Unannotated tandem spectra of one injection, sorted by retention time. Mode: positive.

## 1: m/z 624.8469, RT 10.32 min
134.993: 5
158.946: 9
158.967: 33
200.944: 9
216.923: 47
218.918: 12
226.950: 44
227.962: 4
254.916: 4
269.238: 4
270.986: 5
283.261: 6
286.049: 6
289.947: 4
294.932: 5
321.131: 6
352.887: 4
354.925: 4
393.963: 4
421.232: 9
477.993: 10
540.008: 18
558.003: 10
621.893: 5
621.948: 16
622.033: 100
622.995: 16
623.036: 22

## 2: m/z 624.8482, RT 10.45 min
135.002: 8
158.933: 4
158.964: 19
200.958: 7
216.923: 36
218.919: 13
226.952: 52
245.931: 5
299.039: 4
311.299: 4
331.952: 4
393.966: 6
411.975: 4
415.969: 5
421.230: 8
422.224: 4
455.988: 6
475.911: 4
475.988: 12
477.985: 7
478.973: 4
540.011: 15
558.009: 9
621.880: 4
621.953: 19
622.025: 100
622.972: 5
623.036: 26

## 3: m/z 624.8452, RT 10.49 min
135.008: 9
158.923: 8
158.967: 28
200.954: 7
216.923: 67
218.886: 7
218.917: 21
226.952: 55
284.276: 6
284.904: 6
287.948: 8
309.959: 5
321.140: 6
331.942: 7
352.896: 14
413.969: 8
421.220: 12
455.997: 7
457.932: 5
475.969: 5
477.997: 10
540.003: 22
541.021: 6
558.006: 7
621.895: 9
622.032: 100
622.975: 10
623.028: 19

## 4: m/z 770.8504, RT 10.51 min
158.965: 20
216.925: 2
226.951: 100
227.953: 4
294.936: 16
362.924: 16
430.911: 11
498.905: 2

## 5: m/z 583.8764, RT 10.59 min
107.953: 35
132.984: 24
135.006: 42
158.961: 73
176.065: 85
226.918: 33
226.953: 100
241.016: 24
243.936: 60
244.984: 35
246.026: 30
261.122: 25
308.953: 24
311.012: 32
327.182: 24

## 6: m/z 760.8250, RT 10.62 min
132.985: 4
135.006: 11
158.965: 21
184.046: 6
184.075: 22
216.860: 4
216.922: 35
218.923: 20
226.954: 100
227.949: 7
238.253: 4
281.059: 4
284.986: 6
286.893: 4
294.934: 5
302.201: 4
321.142: 6
352.898: 10
362.882: 4
362.911: 5
404.911: 6
420.879: 4
421.171: 4
421.232: 5
422.862: 6
430.916: 7
473.783: 4
757.468: 4

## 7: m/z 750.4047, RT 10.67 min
135.003: 7
158.963: 17
162.012: 4
167.988: 4
216.919: 14
226.958: 30
227.954: 5
270.947: 4
270.983: 8
271.988: 7
313.220: 4
420.883: 6
618.949: 5
693.274: 5
694.337: 5
709.275: 9
709.380: 100
710.384: 44
711.257: 11
711.373: 43
712.306: 8
712.395: 20
713.421: 5

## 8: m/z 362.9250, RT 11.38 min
119.087: 5
156.976: 6
158.963: 100
162.022: 5
162.054: 9
226.950: 15
227.952: 10
295.080: 8
361.119: 7
361.148: 13

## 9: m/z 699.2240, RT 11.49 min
156.987: 3
158.967: 16
226.886: 3
226.951: 100
227.959: 5
239.100: 4
258.005: 3
270.961: 5
284.013: 3
294.936: 22
312.989: 3
359.255: 3
362.926: 23
374.206: 3
430.819: 3
430.914: 16

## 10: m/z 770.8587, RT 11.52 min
158.967: 32
162.049: 3
226.953: 100
227.950: 4
294.939: 8
298.027: 3
362.873: 3
362.924: 15
363.926: 2
430.913: 8

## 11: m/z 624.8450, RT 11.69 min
148.975: 5
149.016: 4
158.969: 10
188.016: 6
200.012: 4
216.921: 10
226.951: 36
270.972: 6
284.907: 5
286.042: 5
353.917: 5
421.219: 20
477.939: 5
540.006: 5
621.898: 7
622.026: 100
622.957: 5
623.028: 34

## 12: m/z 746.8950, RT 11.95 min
135.000: 19
158.964: 18
163.058: 5
200.953: 23
226.952: 55
270.000: 7
270.980: 100
271.976: 7
273.000: 5
294.924: 6
335.211: 5
336.927: 11
338.952: 6
340.969: 5
345.211: 4
404.919: 5
474.948: 9
476.948: 6
540.945: 9
744.517: 4

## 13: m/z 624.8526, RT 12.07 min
125.996: 6
135.003: 8
158.969: 30
163.992: 6
200.934: 8
203.945: 5
216.921: 38
218.920: 12
221.063: 7
226.952: 32
248.954: 5
269.965: 6
270.988: 5
286.963: 4
287.947: 6
393.963: 5
414.970: 5
455.991: 5
476.010: 7
477.991: 8
479.006: 5
540.020: 12
540.987: 5
558.017: 7
621.933: 11
622.028: 100
622.946: 5
623.036: 24

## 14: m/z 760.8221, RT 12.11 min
135.004: 9
148.038: 4
148.934: 6
158.959: 22
184.073: 69
185.056: 5
194.053: 3
200.911: 4
200.955: 14
208.897: 4
216.921: 41
217.923: 4
218.916: 8
226.889: 7
226.951: 100
227.949: 5
270.960: 4
270.982: 8
284.907: 5
294.936: 5
336.925: 4
352.900: 16
354.877: 4
362.925: 4
366.897: 5
417.972: 4
420.885: 5
500.839: 4

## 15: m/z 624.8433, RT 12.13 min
135.003: 6
158.964: 16
200.945: 8
208.967: 4
216.877: 5
216.920: 33
218.917: 12
226.952: 35
227.956: 5
274.929: 4
330.952: 3
331.954: 3
352.895: 7
353.952: 3
393.978: 11
413.978: 6
455.991: 3
458.010: 3
475.988: 4
477.927: 5
477.995: 6
540.011: 12
541.015: 5
558.014: 9
572.714: 3
622.027: 100
622.962: 4
623.027: 15

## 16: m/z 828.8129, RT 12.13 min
158.963: 15
184.893: 4
200.913: 4
200.952: 27
216.916: 44
218.922: 20
226.914: 19
226.949: 100
227.946: 5
243.940: 6
245.227: 5
270.986: 15
284.910: 8
294.884: 5
294.939: 11
336.927: 5
338.984: 4
352.890: 15
353.922: 5
354.892: 9
362.902: 10
362.926: 10
406.922: 4
420.877: 29
422.880: 7
488.862: 4
490.859: 4
498.927: 5

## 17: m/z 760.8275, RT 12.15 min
158.961: 8
184.073: 100
185.065: 5
195.007: 2
200.952: 17
216.873: 2
216.922: 25
218.915: 12
226.953: 38
227.954: 3
284.905: 2
291.900: 2
294.945: 4
352.867: 5
352.893: 4
361.850: 3
362.908: 3
420.876: 3
463.214: 2

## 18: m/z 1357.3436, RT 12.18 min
158.965: 14
226.918: 9
226.954: 100
227.955: 7
228.961: 7
336.933: 6
362.872: 6
362.933: 5
430.925: 7
437.097: 7
540.883: 9
608.862: 6
608.916: 6
676.852: 7
744.826: 5
808.535: 5
813.638: 6
880.828: 5
1016.837: 7
1084.745: 5
1355.199: 6
1355.348: 42
1357.340: 29

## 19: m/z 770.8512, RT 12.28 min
158.965: 15
226.951: 100
227.953: 2
294.939: 6
362.923: 17
430.916: 8
498.896: 2

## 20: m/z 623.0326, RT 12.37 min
168.004: 7
216.945: 5
245.939: 6
269.940: 5
287.952: 7
289.946: 10
291.934: 8
311.943: 6
329.951: 7
331.951: 10
351.960: 13
352.938: 5
353.954: 5
373.967: 5
393.920: 7
393.966: 20
413.979: 22
415.976: 19
455.989: 28
457.977: 7
475.990: 22
477.992: 38
478.992: 6
539.880: 6
540.005: 100
541.009: 18
558.015: 35
623.034: 90

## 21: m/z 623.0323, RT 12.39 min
204.975: 6
269.935: 11
287.952: 8
289.948: 12
290.928: 6
309.956: 5
329.956: 8
331.955: 13
332.968: 6
351.950: 6
352.943: 5
353.947: 7
373.960: 8
391.975: 7
393.930: 7
393.972: 25
413.971: 15
415.968: 10
455.987: 20
457.981: 7
475.998: 24
477.983: 40
539.904: 8
540.005: 100
541.010: 13
558.017: 22
559.021: 5
623.034: 82

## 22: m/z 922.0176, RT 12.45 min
143.970: 5
226.954: 6
301.152: 5
565.970: 6
592.511: 5
644.039: 4
922.009: 100

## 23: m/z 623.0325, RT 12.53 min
125.993: 5
269.935: 7
274.935: 5
287.948: 5
289.941: 5
290.931: 5
291.945: 5
292.917: 3
311.948: 4
329.958: 6
331.950: 12
349.967: 4
351.956: 12
353.952: 3
373.962: 4
391.971: 4
393.967: 20
413.978: 14
415.971: 16
455.988: 21
457.993: 5
475.994: 22
477.987: 35
478.985: 6
540.006: 100
541.004: 13
558.014: 33
623.033: 80

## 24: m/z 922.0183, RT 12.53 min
167.145: 4
170.098: 4
204.093: 4
252.924: 4
301.141: 11
622.029: 5
707.340: 4
790.015: 5
849.641: 4
922.006: 100

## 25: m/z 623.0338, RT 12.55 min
125.990: 5
269.941: 5
287.943: 6
289.946: 6
291.941: 9
311.948: 5
329.959: 6
331.954: 18
349.970: 5
351.956: 9
353.954: 7
373.964: 5
391.971: 5
393.969: 33
395.973: 5
413.975: 17
415.973: 15
416.965: 4
455.988: 25
457.981: 10
475.993: 26
477.987: 49
478.986: 7
494.005: 5
540.005: 100
541.009: 15
558.013: 41
623.034: 95

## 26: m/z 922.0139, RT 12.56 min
173.016: 4
205.118: 5
301.139: 13
468.853: 4
548.305: 4
622.035: 9
642.656: 5
723.357: 4
764.550: 4
767.828: 6
789.994: 6
807.146: 4
820.703: 4
922.012: 100

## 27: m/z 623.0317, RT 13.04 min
125.990: 4
269.937: 5
287.946: 4
289.946: 7
290.925: 5
291.936: 5
309.953: 4
329.955: 4
331.951: 12
333.937: 3
351.962: 10
353.954: 4
373.970: 4
393.970: 25
395.967: 5
411.982: 3
413.974: 14
415.977: 13
455.989: 20
457.983: 7
475.993: 19
477.989: 40
478.980: 5
540.006: 100
541.009: 10
558.016: 29
559.016: 5
623.031: 93

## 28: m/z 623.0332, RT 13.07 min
269.937: 6
287.949: 7
289.944: 6
290.930: 4
291.935: 4
311.948: 4
329.958: 5
331.952: 12
333.950: 5
349.966: 3
351.959: 9
352.944: 3
353.957: 6
373.969: 5
391.973: 3
393.971: 22
395.964: 4
413.976: 15
415.975: 19
455.984: 20
457.983: 5
475.993: 22
477.989: 39
478.990: 6
540.006: 100
541.008: 12
558.017: 33
623.033: 92

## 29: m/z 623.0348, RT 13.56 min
125.991: 5
269.932: 4
274.934: 4
287.947: 5
289.944: 8
290.930: 4
291.937: 5
329.959: 4
331.956: 12
333.946: 4
351.959: 8
352.953: 4
353.953: 4
373.967: 4
393.970: 22
395.967: 5
413.975: 14
415.973: 14
455.989: 22
457.979: 6
475.992: 23
477.991: 37
478.983: 4
540.006: 100
541.011: 13
558.018: 32
559.019: 4
623.032: 98

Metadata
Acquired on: maXis
Sample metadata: run type: blank; method: positive mode LC-MS/MS, maXis
Title: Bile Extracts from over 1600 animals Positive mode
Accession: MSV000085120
